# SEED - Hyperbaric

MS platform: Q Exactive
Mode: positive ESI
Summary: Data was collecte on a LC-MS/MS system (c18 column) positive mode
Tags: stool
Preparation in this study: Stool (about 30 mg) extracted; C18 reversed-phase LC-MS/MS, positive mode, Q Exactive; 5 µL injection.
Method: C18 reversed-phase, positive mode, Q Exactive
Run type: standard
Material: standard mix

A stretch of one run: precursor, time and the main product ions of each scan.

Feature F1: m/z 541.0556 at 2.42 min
92.049; 10%,
108.044; 17%,
156.011; 100%,
271.031; 58%

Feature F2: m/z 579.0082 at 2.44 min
58.995; 5%,
156.012; 9%,
231.995; 5%,
271.031; 6%,
272.002; 10%,
290.010; 10%,
308.986; 32%,
326.989; 15%,
345.000; 100%,
346.002; 6%,
363.010; 26%,
485.302; 6%,
579.001; 11%

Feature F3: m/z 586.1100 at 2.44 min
92.049; 5%,
108.044; 9%,
156.011; 82%,
271.031; 100%,
272.034; 7%,
314.995; 17%,
315.999; 5%

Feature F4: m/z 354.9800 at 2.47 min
272.001; 17%,
290.011; 6%,
308.899; 6%,
326.990; 5%,
345.000; 100%,
346.003; 5%

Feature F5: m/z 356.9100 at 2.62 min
90.977; 100%,
220.934; 55%,
288.921; 18%

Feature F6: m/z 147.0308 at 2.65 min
72.081; 11%,
83.049; 4%,
84.081; 4%,
84.960; 22%,
86.956; 6%,
86.964; 4%,
88.952; 35%,
97.007; 12%,
100.112; 5%,
102.970; 11%,
106.963; 5%,
118.065; 5%,
122.019; 22%,
123.023; 6%,
123.964; 43%,
124.015; 100%,
142.025; 16%

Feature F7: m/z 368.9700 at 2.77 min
340.978; 13%,
358.989; 100%,
359.991; 7%

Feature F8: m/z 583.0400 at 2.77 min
92.050; 6%,
108.044; 19%,
156.011; 100%,
285.020; 62%

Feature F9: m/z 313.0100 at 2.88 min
65.039; 9%,
93.034; 14%,
108.044; 7%,
120.044; 22%,
130.017; 14%,
136.039; 29%,
138.055; 13%,
148.050; 30%,
184.006; 100%,
248.899; 5%,
266.910; 4%

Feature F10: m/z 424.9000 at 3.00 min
52.973; 4%,
90.977; 100%,
91.088; 5%,
95.025; 5%,
98.117; 5%,
220.934; 78%,
232.207; 5%,
288.921; 22%,
335.361; 6%

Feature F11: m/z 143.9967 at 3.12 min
56.965; 6%,
79.018; 31%,
84.960; 100%,
88.023; 19%,
88.039; 4%,
98.096; 4%,
102.970; 24%,
120.981; 12%,
122.019; 16%

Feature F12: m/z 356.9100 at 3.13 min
90.977; 100%,
220.935; 64%,
288.921; 17%
